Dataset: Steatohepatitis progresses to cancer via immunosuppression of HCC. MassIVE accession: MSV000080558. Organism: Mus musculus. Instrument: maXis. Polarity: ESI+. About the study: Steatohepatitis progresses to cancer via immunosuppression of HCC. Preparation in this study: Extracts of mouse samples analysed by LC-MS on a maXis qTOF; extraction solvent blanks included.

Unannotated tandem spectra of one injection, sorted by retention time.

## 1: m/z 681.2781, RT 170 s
mass | relative abundance
:-: | :-:
184.0771 | 124
204.0668 | 148
259.1099 | 639
260.1136 | 140
273.1245 | 119
289.1193 | 111
301.1212 | 858
313.1184 | 159
319.1302 | 999
320.1316 | 191
331.1261 | 114
337.1421 | 804
338.1455 | 162
345.1413 | 174
346.1491 | 138
492.7828 | 124
663.2570 | 153
679.2612 | 161

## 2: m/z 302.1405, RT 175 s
mass | relative abundance
:-: | :-:
121.0643 | 999
123.0423 | 392
124.0415 | 160
138.0924 | 334
169.0842 | 156
180.1049 | 225
199.1355 | 211
216.1345 | 164
219.1389 | 149
221.1539 | 254
223.1489 | 233
231.0949 | 160
241.1564 | 225
250.1373 | 164
283.1977 | 229
294.1840 | 214
300.1691 | 280
302.1368 | 509

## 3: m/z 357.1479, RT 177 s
mass | relative abundance
:-: | :-:
83.0495 | 63
86.0951 | 98
116.0703 | 65
130.0466 | 81
146.0630 | 99
166.0887 | 63
220.0800 | 61
239.1737 | 56
244.1515 | 64
268.1616 | 56
311.1110 | 60
339.1401 | 88
340.1247 | 81
340.1845 | 76
342.1581 | 64
355.2036 | 171
355.2401 | 66
357.1475 | 999

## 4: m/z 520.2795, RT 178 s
mass | relative abundance
:-: | :-:
112.1112 | 61
129.1047 | 37
206.1182 | 501
207.1237 | 74
213.1253 | 40
220.1343 | 61
221.1328 | 35
260.1652 | 63
277.1923 | 69
301.1402 | 40
384.2167 | 33
425.2470 | 250
426.2517 | 49
517.2678 | 39
518.1930 | 41
518.2531 | 83
518.2806 | 94
520.2806 | 999

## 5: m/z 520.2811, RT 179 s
mass | relative abundance
:-: | :-:
116.0723 | 39
149.0604 | 50
169.1114 | 37
206.1198 | 319
220.1367 | 47
277.1927 | 71
339.1241 | 42
425.2474 | 180
426.2489 | 42
453.1958 | 37
502.2196 | 37
502.2548 | 44
517.2777 | 76
518.1959 | 61
518.2458 | 51
518.2649 | 42
518.3261 | 51
520.2808 | 999

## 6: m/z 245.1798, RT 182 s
mass | relative abundance
:-: | :-:
86.0975 | 384
105.0305 | 53
125.0629 | 73
125.0967 | 89
132.1040 | 80
139.0596 | 57
157.0847 | 66
163.1521 | 348
175.1222 | 66
191.1441 | 206
192.0908 | 57
199.1875 | 55
200.0762 | 59
209.1561 | 475
226.1633 | 59
227.1672 | 560
237.1465 | 73
245.1808 | 999

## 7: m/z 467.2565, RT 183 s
mass | relative abundance
:-: | :-:
177.0565 | 457
206.1317 | 525
255.1555 | 500
261.1203 | 525
299.1379 | 508
322.1117 | 508
322.2238 | 550
327.1321 | 982
351.2147 | 491
362.2067 | 762
447.2568 | 516
452.2070 | 559
458.1598 | 483
464.2853 | 719
465.1830 | 660
465.2214 | 956
465.2604 | 575
465.2921 | 999

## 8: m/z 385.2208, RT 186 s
mass | relative abundance
:-: | :-:
137.1000 | 116
207.1385 | 112
244.1342 | 105
259.1669 | 108
285.1955 | 105
302.2006 | 149
314.1180 | 169
345.1107 | 173
347.1949 | 314
348.1910 | 127
365.2054 | 246
366.1891 | 116
367.2160 | 130
369.2292 | 108
383.1734 | 169
383.2029 | 283
383.2526 | 121
385.2213 | 999

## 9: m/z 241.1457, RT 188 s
mass | relative abundance
:-: | :-:
81.0692 | 94
84.0826 | 109
91.0535 | 91
95.0835 | 100
99.0725 | 100
111.0793 | 175
121.1058 | 151
139.0753 | 121
143.0701 | 91
194.0529 | 91
194.1219 | 100
200.0719 | 97
206.0893 | 97
207.1404 | 181
223.1104 | 106
225.1420 | 103
228.0383 | 130
241.1445 | 999

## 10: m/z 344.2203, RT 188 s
mass | relative abundance
:-: | :-:
102.0550 | 119
133.1007 | 166
148.0765 | 114
168.1397 | 183
182.0843 | 153
212.0723 | 106
265.0935 | 110
267.1017 | 119
291.1988 | 155
309.2023 | 114
310.2123 | 130
325.1999 | 108
326.2025 | 179
329.9447 | 108
342.1295 | 123
342.1799 | 112
342.2272 | 166
344.2174 | 999

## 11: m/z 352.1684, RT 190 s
mass | relative abundance
:-: | :-:
120.0843 | 225
132.0835 | 401
147.0815 | 249
147.1138 | 315
159.0911 | 999
163.0945 | 349
175.0810 | 249
176.1081 | 220
202.1056 | 225
225.1942 | 287
269.1903 | 617
287.2005 | 502
307.1594 | 258
313.1716 | 249
325.1047 | 239
333.2039 | 794
335.1425 | 640
350.2296 | 803

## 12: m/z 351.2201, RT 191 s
mass | relative abundance
:-: | :-:
117.0581 | 463
131.0694 | 578
135.0788 | 442
144.0849 | 410
149.0978 | 410
151.0766 | 410
159.0917 | 978
175.1242 | 463
208.1337 | 494
220.1487 | 505
236.0668 | 452
314.1338 | 810
315.1930 | 452
334.2175 | 705
335.1395 | 999
336.1504 | 526
349.1966 | 662
351.2220 | 799

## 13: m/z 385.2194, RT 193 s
mass | relative abundance
:-: | :-:
124.0781 | 81
148.1157 | 76
149.0587 | 87
180.1078 | 142
197.0731 | 72
218.1577 | 93
220.1341 | 688
221.1401 | 93
237.1631 | 615
254.1560 | 76
260.1286 | 103
303.1715 | 147
311.1819 | 73
333.1741 | 70
342.2014 | 99
383.2052 | 506
383.2563 | 114
385.2139 | 999

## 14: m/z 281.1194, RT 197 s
mass | relative abundance
:-: | :-:
86.0967 | 118
87.0971 | 110
120.0820 | 73
123.1162 | 187
145.0701 | 83
149.0297 | 70
161.0593 | 164
167.0959 | 66
174.1329 | 66
181.7893 | 110
182.1234 | 70
198.0431 | 139
219.1763 | 77
233.1559 | 70
239.1074 | 93
247.1682 | 99
264.0958 | 118
281.1206 | 999

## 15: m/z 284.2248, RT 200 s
mass | relative abundance
:-: | :-:
86.0948 | 160
107.0508 | 114
111.0790 | 150
149.0114 | 129
149.1028 | 129
168.1438 | 280
189.1080 | 162
196.1364 | 403
211.1321 | 138
215.1812 | 123
220.1704 | 105
245.1854 | 120
256.1976 | 147
265.1479 | 156
266.1590 | 108
266.2118 | 153
269.1412 | 144
284.2219 | 999

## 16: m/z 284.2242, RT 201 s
mass | relative abundance
:-: | :-:
81.0640 | 85
163.0741 | 102
167.0695 | 102
181.0864 | 90
193.1275 | 121
193.1728 | 92
201.0863 | 83
202.1261 | 85
212.2144 | 88
220.1744 | 135
221.1618 | 102
227.1317 | 83
239.1269 | 151
241.1113 | 114
265.2559 | 109
266.8344 | 95
267.1911 | 90
284.2265 | 999

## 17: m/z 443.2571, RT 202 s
mass | relative abundance
:-: | :-:
130.1255 | 117
159.0606 | 95
166.0895 | 88
206.1189 | 604
207.1196 | 86
209.1266 | 92
277.1964 | 166
278.1765 | 234
295.2061 | 297
303.1771 | 92
345.1790 | 272
357.1793 | 86
359.1073 | 110
423.2887 | 95
425.1735 | 89
441.2512 | 163
441.3139 | 127
443.2522 | 999

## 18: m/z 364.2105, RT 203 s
mass | relative abundance
:-: | :-:
107.0844 | 119
116.0708 | 105
118.0863 | 117
120.0874 | 117
145.0645 | 134
159.1126 | 107
190.0852 | 121
201.0706 | 105
267.1803 | 121
286.1862 | 105
293.2208 | 119
309.2073 | 140
331.1833 | 102
346.2049 | 130
347.1495 | 111
348.1802 | 117
362.2290 | 150
364.2110 | 999

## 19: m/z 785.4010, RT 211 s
mass | relative abundance
:-: | :-:
132.0849 | 380
187.1113 | 122
213.1249 | 195
260.1455 | 84
288.1407 | 92
322.1393 | 74
368.6887 | 81
374.1787 | 81
386.2126 | 77
387.2052 | 602
388.2122 | 176
437.1617 | 107
545.2871 | 119
573.2842 | 655
574.2897 | 162
670.3397 | 111
782.3032 | 80
785.4016 | 999

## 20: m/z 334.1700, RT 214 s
mass | relative abundance
:-: | :-:
123.1191 | 653
131.0558 | 909
147.1181 | 512
149.0949 | 487
181.0856 | 628
203.1418 | 756
228.1054 | 781
280.1732 | 500
286.0530 | 602
286.1947 | 551
288.1375 | 999
289.1289 | 768
290.1522 | 576
296.1721 | 576
305.2614 | 512
317.1124 | 525
332.1967 | 756
334.1693 | 756

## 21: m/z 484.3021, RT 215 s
mass | relative abundance
:-: | :-:
110.0748 | 30
112.0873 | 37
120.0808 | 27
125.0769 | 22
132.0711 | 23
156.0795 | 66
180.1013 | 23
234.1550 | 22
361.1378 | 24
393.2965 | 29
438.2985 | 119
464.3070 | 24
468.2243 | 28
482.1423 | 28
482.1873 | 38
482.2325 | 31
482.2897 | 163
484.3044 | 999

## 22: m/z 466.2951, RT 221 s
mass | relative abundance
:-: | :-:
125.0598 | 46
150.0607 | 43
152.0623 | 47
156.0800 | 100
191.0898 | 41
211.1290 | 58
225.1120 | 44
257.1398 | 43
295.1024 | 42
344.1740 | 159
377.6627 | 45
420.2855 | 115
451.2820 | 70
463.2468 | 45
463.2978 | 54
464.2867 | 135
464.7668 | 47
466.2926 | 999

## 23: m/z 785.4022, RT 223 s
mass | relative abundance
:-: | :-:
132.0848 | 698
213.1263 | 459
260.1477 | 112
284.1367 | 59
288.1400 | 384
289.1397 | 73
387.2088 | 707
388.2100 | 198
389.2072 | 93
399.2050 | 95
529.2879 | 77
545.2950 | 207
546.2897 | 109
573.2842 | 482
574.2923 | 132
670.3433 | 65
783.2770 | 60
785.4066 | 999

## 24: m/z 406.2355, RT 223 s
mass | relative abundance
:-: | :-:
86.0957 | 185
112.1145 | 213
121.1000 | 189
168.1441 | 209
169.1412 | 241
213.1618 | 786
214.1653 | 189
227.1785 | 225
237.1290 | 217
241.1565 | 999
242.1708 | 309
353.2357 | 425
371.2680 | 421
387.1806 | 201
388.2616 | 301
404.2135 | 470
404.2610 | 453
406.2394 | 698

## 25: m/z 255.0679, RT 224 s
mass | relative abundance
:-: | :-:
118.0550 | 69
141.1257 | 82
147.0825 | 54
152.0363 | 50
155.0848 | 56
165.0888 | 80
181.1913 | 53
182.0478 | 66
198.0700 | 50
199.0807 | 66
220.2138 | 50
232.1522 | 99
237.0580 | 61
237.1515 | 86
239.1476 | 48
244.1084 | 86
252.1096 | 53
255.0670 | 999

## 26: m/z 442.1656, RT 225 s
mass | relative abundance
:-: | :-:
135.0799 | 73
148.1136 | 999
149.1159 | 118
177.0576 | 202
180.1048 | 155
235.1501 | 620
236.1527 | 120
251.0529 | 69
259.1198 | 65
266.1915 | 67
301.1678 | 76
309.1248 | 73
313.1848 | 70
402.1532 | 81
423.2873 | 118
439.7589 | 72
440.2292 | 126
440.2822 | 209

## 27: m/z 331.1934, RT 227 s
mass | relative abundance
:-: | :-:
81.0692 | 358
86.0952 | 233
147.0790 | 999
149.0570 | 188
163.0354 | 179
175.1138 | 246
239.1811 | 188
251.1753 | 273
267.1724 | 202
280.1496 | 220
286.1915 | 242
309.1695 | 251
311.1044 | 497
314.1957 | 309
319.0787 | 264
323.1494 | 251
329.1138 | 327
331.1933 | 533

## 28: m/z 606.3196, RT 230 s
mass | relative abundance
:-: | :-:
206.1200 | 475
277.1956 | 189
331.1653 | 104
344.1702 | 69
359.1632 | 312
360.1726 | 129
424.2629 | 120
440.2602 | 131
441.2605 | 79
442.2728 | 170
458.2719 | 119
466.2368 | 286
467.2441 | 230
468.2554 | 111
484.2499 | 69
485.2552 | 85
591.3229 | 163
606.3187 | 999

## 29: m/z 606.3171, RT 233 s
mass | relative abundance
:-: | :-:
206.1212 | 653
222.1095 | 103
227.1220 | 135
277.1916 | 295
299.1380 | 103
335.1963 | 108
343.1626 | 103
359.1213 | 126
359.1665 | 301
360.1678 | 108
424.2647 | 217
440.2572 | 246
441.2399 | 151
442.2614 | 150
466.2389 | 175
469.2523 | 136
604.3104 | 174
606.3196 | 999

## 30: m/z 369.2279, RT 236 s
mass | relative abundance
:-: | :-:
123.0419 | 58
125.0866 | 65
135.1157 | 57
138.0881 | 62
158.1137 | 52
175.1500 | 76
237.1237 | 66
263.0451 | 50
288.8154 | 50
317.1242 | 62
317.2476 | 51
326.2100 | 66
330.1255 | 72
335.2012 | 92
353.2363 | 58
367.2109 | 999
367.2591 | 112
369.2258 | 265

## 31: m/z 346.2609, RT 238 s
mass | relative abundance
:-: | :-:
119.0808 | 251
123.0797 | 255
147.1179 | 192
155.1099 | 247
157.1014 | 309
160.1398 | 196
177.1301 | 209
211.1201 | 213
219.1272 | 255
287.0983 | 209
287.1326 | 226
291.1983 | 393
293.2058 | 297
303.1365 | 435
311.2243 | 364
313.2154 | 293
344.2221 | 230
346.2592 | 999

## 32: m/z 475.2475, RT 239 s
mass | relative abundance
:-: | :-:
85.0267 | 229
159.1182 | 194
161.1376 | 175
173.1322 | 183
180.1050 | 663
181.1103 | 336
183.0530 | 164
213.1297 | 227
253.1441 | 339
301.1595 | 180
347.1620 | 270
409.3142 | 186
455.3188 | 237
459.2732 | 191
472.2425 | 410
473.2624 | 309
473.3151 | 235
475.2509 | 999

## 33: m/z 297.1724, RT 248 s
mass | relative abundance
:-: | :-:
124.0798 | 222
125.0834 | 120
126.0924 | 738
136.0778 | 144
140.0668 | 141
164.0723 | 258
211.1293 | 180
212.1285 | 201
218.1599 | 117
225.1399 | 165
229.2002 | 111
269.1340 | 135
270.9305 | 150
281.1763 | 108
285.1651 | 426
295.2018 | 117
295.2276 | 108
297.1723 | 999

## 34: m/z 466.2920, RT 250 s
mass | relative abundance
:-: | :-:
110.0708 | 51
156.0789 | 51
170.1146 | 35
183.1105 | 34
199.1039 | 31
249.0143 | 30
293.2075 | 37
395.3031 | 30
420.2932 | 105
421.2879 | 36
423.3134 | 36
446.2992 | 30
448.2660 | 47
463.2908 | 44
464.1763 | 45
464.2808 | 70
464.3023 | 67
466.2915 | 999

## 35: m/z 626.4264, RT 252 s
mass | relative abundance
:-: | :-:
86.0943 | 47
185.1261 | 96
187.1421 | 50
198.1206 | 46
199.1852 | 94
215.1449 | 51
216.1372 | 95
227.1723 | 55
298.2177 | 101
495.3398 | 59
504.2639 | 51
535.2473 | 47
546.1993 | 47
598.4370 | 49
610.3234 | 49
623.3094 | 71
623.3423 | 53
626.4233 | 999

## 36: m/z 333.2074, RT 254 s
mass | relative abundance
:-: | :-:
95.0511 | 576
119.0829 | 511
120.0768 | 543
123.0444 | 489
149.0647 | 978
155.0893 | 576
175.1194 | 597
183.1219 | 532
251.1870 | 565
252.1802 | 456
269.1917 | 619
299.1460 | 586
301.1602 | 511
302.1626 | 999
311.1634 | 511
311.6716 | 456
315.1973 | 945
322.6680 | 511

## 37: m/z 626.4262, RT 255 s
mass | relative abundance
:-: | :-:
123.0474 | 63
142.0996 | 77
199.1835 | 92
216.1393 | 83
218.1013 | 64
227.1759 | 97
298.2148 | 76
303.1721 | 104
329.0701 | 93
447.1214 | 67
481.2449 | 67
482.1479 | 63
513.3508 | 78
606.2566 | 84
609.2729 | 67
623.3748 | 63
624.3303 | 77
626.4236 | 999

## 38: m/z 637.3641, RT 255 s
mass | relative abundance
:-: | :-:
285.1587 | 88
301.1568 | 123
339.1349 | 112
343.1673 | 213
344.1757 | 175
394.2191 | 100
408.2314 | 82
438.2062 | 140
466.2329 | 999
467.2405 | 514
468.2463 | 223
469.2563 | 80
591.3219 | 935
592.3264 | 428
593.3296 | 100
634.2755 | 91
635.3142 | 154
637.3547 | 312

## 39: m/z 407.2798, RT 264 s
mass | relative abundance
:-: | :-:
121.1048 | 263
139.1134 | 157
143.0863 | 211
145.1040 | 188
147.1180 | 245
157.1032 | 243
183.1161 | 211
286.1856 | 180
351.2350 | 260
353.2470 | 702
369.2473 | 185
371.2593 | 679
372.2755 | 157
387.2524 | 748
388.2580 | 171
389.2690 | 999
405.1987 | 297
405.2659 | 440

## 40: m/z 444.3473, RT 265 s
mass | relative abundance
:-: | :-:
112.0756 | 109
116.0380 | 115
129.0674 | 103
134.0469 | 173
149.1355 | 175
150.0604 | 99
151.1137 | 97
156.0865 | 97
159.1183 | 195
163.1518 | 95
173.1329 | 95
187.1552 | 115
279.2266 | 97
407.2852 | 103
427.3297 | 137
442.2481 | 175
442.2780 | 199
444.3492 | 999

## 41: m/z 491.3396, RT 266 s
mass | relative abundance
:-: | :-:
171.1161 | 509
173.1341 | 686
191.1459 | 514
199.1502 | 635
353.2525 | 579
354.2554 | 625
355.2529 | 406
372.2603 | 420
397.2816 | 406
437.3098 | 574
453.2976 | 439
455.3182 | 714
473.3316 | 425
474.3392 | 401
488.2971 | 411
489.2756 | 527
489.3177 | 999
491.3439 | 430

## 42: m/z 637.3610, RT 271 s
mass | relative abundance
:-: | :-:
299.1399 | 561
358.1548 | 302
359.1668 | 110
387.1963 | 518
431.2488 | 112
464.2252 | 160
466.2351 | 723
512.2783 | 330
513.2815 | 291
589.3449 | 117
591.3217 | 999
592.3214 | 505
593.3246 | 123
604.3817 | 123
617.2673 | 114
634.2806 | 123
635.3491 | 272
637.3621 | 483

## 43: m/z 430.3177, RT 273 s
mass | relative abundance
:-: | :-:
95.0463 | 174
107.0876 | 128
109.0990 | 168
118.0883 | 999
132.1044 | 128
137.0960 | 171
159.1167 | 145
187.1396 | 154
201.1273 | 145
240.1006 | 164
256.1006 | 151
256.2110 | 168
351.2241 | 148
399.2152 | 151
415.1611 | 148
428.2668 | 177
428.3017 | 184
430.3152 | 808

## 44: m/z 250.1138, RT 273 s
mass | relative abundance
:-: | :-:
133.0629 | 82
135.0480 | 135
136.1206 | 103
139.0509 | 100
141.0742 | 100
165.0254 | 117
168.0308 | 68
171.1197 | 78
174.0447 | 100
182.0508 | 793
189.0945 | 68
194.0581 | 71
215.0227 | 75
216.1568 | 82
219.1048 | 117
229.0256 | 107
233.1550 | 85
250.1163 | 999

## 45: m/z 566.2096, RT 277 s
mass | relative abundance
:-: | :-:
393.2116 | 264
409.2074 | 176
411.2259 | 453
412.2241 | 99
427.2165 | 377
428.2184 | 135
429.2334 | 368
445.2266 | 722
446.2352 | 233
447.2474 | 180
463.2426 | 238
525.1817 | 229
527.1988 | 522
543.1403 | 105
543.1981 | 999
544.1905 | 189
545.2089 | 659
546.2089 | 264

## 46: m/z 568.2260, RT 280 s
mass | relative abundance
:-: | :-:
393.2126 | 214
411.2236 | 579
412.2248 | 104
429.2307 | 347
430.2337 | 63
445.2265 | 110
447.2422 | 264
448.2517 | 80
465.2511 | 182
509.1926 | 93
527.1996 | 514
528.2009 | 153
543.1930 | 132
544.2039 | 85
545.2109 | 999
546.2118 | 308
547.2090 | 66
549.2104 | 49

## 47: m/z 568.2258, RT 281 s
mass | relative abundance
:-: | :-:
393.2138 | 237
411.2232 | 456
412.2267 | 177
427.2133 | 53
429.2324 | 433
430.2314 | 91
447.2433 | 340
448.2449 | 81
465.2520 | 100
466.2615 | 70
509.1875 | 68
527.1994 | 704
528.2017 | 121
529.1995 | 64
545.2092 | 999
546.2149 | 227
547.2082 | 75
563.2286 | 50

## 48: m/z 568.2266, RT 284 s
mass | relative abundance
:-: | :-:
393.2125 | 168
394.2144 | 45
411.2233 | 497
412.2260 | 124
429.2328 | 283
430.2345 | 75
431.2333 | 33
447.2426 | 249
448.2488 | 86
465.2551 | 99
509.1859 | 71
510.1937 | 31
527.1994 | 533
528.2014 | 156
529.2009 | 42
545.2108 | 999
546.2149 | 251
547.2084 | 37

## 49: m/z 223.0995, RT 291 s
mass | relative abundance
:-: | :-:
95.0836 | 64
120.0899 | 94
121.1040 | 137
142.9643 | 61
145.0311 | 334
149.0213 | 67
149.1375 | 88
163.0423 | 200
177.0555 | 999
178.0421 | 85
178.0622 | 185
178.1259 | 61
193.0387 | 82
196.1311 | 67
201.1342 | 82
203.1656 | 109
207.0344 | 76
221.0970 | 61

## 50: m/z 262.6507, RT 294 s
mass | relative abundance
:-: | :-:
169.0712 | 234
170.0779 | 157
177.1636 | 119
203.1103 | 153
206.1207 | 264
213.1469 | 126
213.8933 | 145
215.1159 | 195
217.0826 | 218
224.1271 | 999
233.1319 | 387
241.8232 | 149
242.1365 | 352
251.1405 | 195
253.8743 | 119
254.1488 | 272
255.1313 | 134
261.0432 | 130

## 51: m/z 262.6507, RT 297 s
mass | relative abundance
:-: | :-:
87.0323 | 370
119.0860 | 493
147.1184 | 679
176.0733 | 382
183.2182 | 444
203.1519 | 395
215.1237 | 801
224.1211 | 456
228.1221 | 370
229.1033 | 518
233.0846 | 370
233.1342 | 999
241.1374 | 456
242.1405 | 604
242.1652 | 469
244.1311 | 691
251.1427 | 493
261.1120 | 641

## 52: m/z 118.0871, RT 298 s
mass | relative abundance
:-: | :-:
100.0699 | 106
118.0871 | 999

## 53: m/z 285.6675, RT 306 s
mass | relative abundance
:-: | :-:
159.1180 | 188
205.1200 | 164
206.1165 | 248
209.1355 | 172
215.1218 | 505
224.1310 | 999
226.1248 | 196
231.9257 | 164
233.1312 | 613
242.1380 | 901
251.1442 | 452
254.1565 | 151
260.1494 | 904
263.1117 | 140
263.1536 | 185
272.1593 | 531
274.1581 | 404
283.1705 | 198

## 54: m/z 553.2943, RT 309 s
mass | relative abundance
:-: | :-:
79.0538 | 29
130.0522 | 64
131.0843 | 29
160.0434 | 29
161.1382 | 34
412.2062 | 42
417.3428 | 28
463.2187 | 38
464.2171 | 30
491.2086 | 26
532.3287 | 28
533.3543 | 26
550.3049 | 40
550.3459 | 35
550.3832 | 58
551.2997 | 40
551.3774 | 106
553.2926 | 999

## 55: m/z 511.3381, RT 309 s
mass | relative abundance
:-: | :-:
119.0878 | 87
150.0879 | 94
175.1164 | 98
344.2588 | 164
373.2856 | 92
429.2256 | 98
439.2961 | 596
440.2993 | 93
443.3314 | 218
457.3059 | 671
458.3122 | 216
477.2839 | 127
477.7869 | 94
478.2861 | 111
488.3135 | 86
493.3400 | 242
508.3828 | 121
511.3372 | 999

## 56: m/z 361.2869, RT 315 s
mass | relative abundance
:-: | :-:
81.0699 | 57
147.0858 | 45
171.1209 | 53
175.0811 | 68
266.1998 | 49
269.1874 | 51
271.2117 | 50
323.2379 | 42
324.2904 | 589
325.2989 | 112
339.1967 | 39
341.3171 | 470
342.3231 | 101
345.7085 | 42
359.2025 | 37
359.2841 | 46
359.3292 | 999
361.2866 | 315

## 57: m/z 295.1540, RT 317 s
mass | relative abundance
:-: | :-:
86.0953 | 64
95.0860 | 86
125.1018 | 119
147.0704 | 64
165.0668 | 66
187.1534 | 101
189.1161 | 72
206.0802 | 62
225.1385 | 90
255.1295 | 92
264.1324 | 74
271.1615 | 88
274.1224 | 66
275.1418 | 64
275.2080 | 82
284.1899 | 62
293.1395 | 66
295.1523 | 999

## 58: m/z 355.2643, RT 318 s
mass | relative abundance
:-: | :-:
145.1062 | 105
159.1203 | 87
173.1362 | 126
199.1411 | 74
201.1298 | 80
208.1012 | 85
213.1673 | 141
221.1580 | 75
245.1583 | 72
280.1357 | 139
284.1819 | 69
308.2599 | 85
326.1611 | 69
335.2247 | 96
337.2495 | 124
353.2340 | 70
353.2669 | 105
355.2627 | 999

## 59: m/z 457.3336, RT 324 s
mass | relative abundance
:-: | :-:
107.0873 | 443
119.0853 | 586
145.1075 | 578
147.1170 | 826
159.1195 | 916
173.1308 | 503
175.1501 | 638
187.1472 | 909
189.1677 | 458
199.1501 | 654
205.1608 | 999
229.1572 | 503
243.1785 | 473
423.3176 | 623
439.2796 | 571
439.3234 | 466
440.3106 | 774
455.3146 | 766

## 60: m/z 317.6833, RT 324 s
mass | relative abundance
:-: | :-:
133.1035 | 162
147.1161 | 147
180.1044 | 171
207.1144 | 144
225.1490 | 133
249.0838 | 121
256.1403 | 209
265.1491 | 180
277.1555 | 127
299.1608 | 127
299.2426 | 124
303.6734 | 619
304.1740 | 139
306.1749 | 999
306.6772 | 513
307.6790 | 136
315.1799 | 545
315.6876 | 280
